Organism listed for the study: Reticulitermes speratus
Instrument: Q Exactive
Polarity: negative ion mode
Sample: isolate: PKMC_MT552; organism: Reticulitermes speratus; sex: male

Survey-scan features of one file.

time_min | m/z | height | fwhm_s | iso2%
2.59 | 352.854 | 2.8e5 | 50 | -
2.59 | 466.816 | 8.7e4 | 5 | -
2.59 | 280.941 | 6.8e4 | 44 | -
2.59 | 453.787 | 6.2e4 | 10 | -
2.62 | 420.841 | 1.4e5 | 143 | -
2.62 | 395.864 | 6.2e4 | 109 | -
2.66 | 391.888 | 1.3e5 | 297 | -
2.66 | 303.913 | 7.5e4 | 163 | -
2.66 | 433.871 | 6.9e4 | 49 | -
2.66 | 500.784 | 6.5e4 | 13 | -
2.66 | 488.828 | 5.1e4 | 38 | -
2.66 | 275.880 | 4.8e4 | 34 | -
2.70 | 233.154 | 4.5e5 | 118 | -
2.70 | 225.897 | 9.8e4 | 109 | -
2.70 | 250.145 | 7.8e4 | 74 | -
2.70 | 459.875 | 4.9e4 | 71 | -
2.70 | 424.818 | 4.5e4 | 236 | -
2.74 | 295.905 | 8.2e4 | 293 | -
2.74 | 306.859 | 6.9e4 | 107 | -
2.74 | 371.901 | 6.7e4 | 72 | -
2.81 | 447.134 | 4.6e5 | 12 | -
2.81 | 420.250 | 3.2e5 | 9 | -
2.81 | 374.245 | 1.6e5 | 9 | -
2.81 | 362.875 | 1.5e5 | 40 | -
2.81 | 319.906 | 6.0e4 | 42 | -
2.81 | 387.893 | 5.1e4 | 38 | -
2.90 | 363.893 | 9.2e4 | 72 | -
2.97 | 337.091 | 1.2e5 | 9 | -
2.97 | 366.911 | 1.1e5 | 392 | -
3.01 | 362.934 | 1.1e5 | 331 | -
3.24 | 482.789 | 1.2e5 | 14 | -
3.24 | 469.830 | 8.8e4 | 70 | -
3.31 | 309.856 | 7.9e4 | 107 | -
3.31 | 229.874 | 5.6e4 | 56 | -
3.35 | 323.900 | 1.9e5 | 557 | -
3.47 | 482.789 | 2.0e5 | 10 | -
3.47 | 443.831 | 9.4e4 | 286 | -
3.50 | 335.862 | 2.0e5 | 50 | -
3.50 | 326.830 | 1.2e5 | 12 | -
3.50 | 492.820 | 8.1e4 | 12 | -
3.50 | 308.864 | 6.9e4 | 12 | -
3.54 | 476.775 | 6.4e4 | 14 | -
3.54 | 409.145 | 5.0e4 | 9 | -
3.54 | 426.833 | 4.5e4 | 65 | -
3.58 | 293.176 | 2.7e5 | 11 | -
3.77 | 338.859 | 2.5e5 | 88 | -
3.77 | 482.789 | 2.3e5 | 13 | -
3.77 | 466.816 | 1.8e5 | 15 | -
3.77 | 404.846 | 1.3e5 | 13 | -
3.77 | 340.836 | 1.1e5 | 13 | -
3.77 | 257.954 | 8.6e4 | 305 | -
3.77 | 272.968 | 8.6e4 | 568 | -
3.81 | 325.833 | 4.6e4 | 65 | -
3.85 | 488.807 | 6.9e4 | 18 | -
3.92 | 536.804 | 4.5e4 | 66 | -
3.98 | 254.976 | 5.6e4 | 805 | -
4.01 | 406.846 | 7.2e4 | 74 | -
4.04 | 336.859 | 7.8e5 | 10 | -
4.04 | 307.856 | 4.2e5 | 493 | -
4.04 | 482.789 | 2.3e5 | 8 | 54
4.04 | 466.816 | 1.9e5 | 10 | -
4.04 | 521.773 | 1.5e5 | 16 | -
4.04 | 534.803 | 1.4e5 | 10 | -
4.04 | 326.830 | 1.4e5 | 13 | -
4.04 | 375.843 | 1.3e5 | 289 | -
4.04 | 334.864 | 1.2e5 | 10 | -
4.04 | 396.837 | 1.1e5 | 10 | -
4.04 | 498.784 | 1.0e5 | 29 | -
4.04 | 453.786 | 9.7e4 | 10 | -
4.04 | 437.814 | 7.8e4 | 35 | -
4.04 | 386.841 | 7.7e4 | 14 | -
4.04 | 481.792 | 7.4e4 | 10 | -
4.04 | 305.861 | 6.1e4 | 20 | -
4.04 | 523.774 | 6.1e4 | 79 | -
4.04 | 486.787 | 5.6e4 | 39 | -
4.04 | 556.719 | 5.4e4 | 14 | -
4.04 | 529.802 | 5.2e4 | 14 | -
4.04 | 334.879 | 4.8e4 | 10 | -
4.08 | 308.864 | 9.6e4 | 10 | -
4.08 | 468.817 | 6.4e4 | 49 | -
4.08 | 455.786 | 6.4e4 | 90 | -
4.08 | 328.827 | 6.1e4 | 8 | -
4.08 | 494.821 | 5.0e4 | 65 | -
4.12 | 474.833 | 6.1e4 | 65 | -
4.12 | 258.959 | 5.1e4 | 377 | -
4.15 | 250.980 | 1.4e5 | 594 | -
4.22 | 407.862 | 4.6e4 | 24 | -
4.26 | 334.940 | 1.1e5 | 362 | -
4.33 | 270.971 | 2.9e5 | 622 | -
4.33 | 222.984 | 1.2e5 | 467 | -
4.33 | 298.924 | 5.7e4 | 367 | -
4.36 | 482.789 | 1.9e5 | 11 | -
4.36 | 308.864 | 7.3e4 | 11 | -
4.36 | 554.719 | 6.6e4 | 8 | -
4.36 | 334.879 | 6.2e4 | 12 | -
4.36 | 566.771 | 6.2e4 | 12 | -
4.36 | 540.820 | 6.0e4 | 19 | -
4.36 | 618.765 | 5.8e4 | 12 | -
4.36 | 328.827 | 5.8e4 | 11 | -
4.39 | 424.833 | 1.5e5 | 15 | -
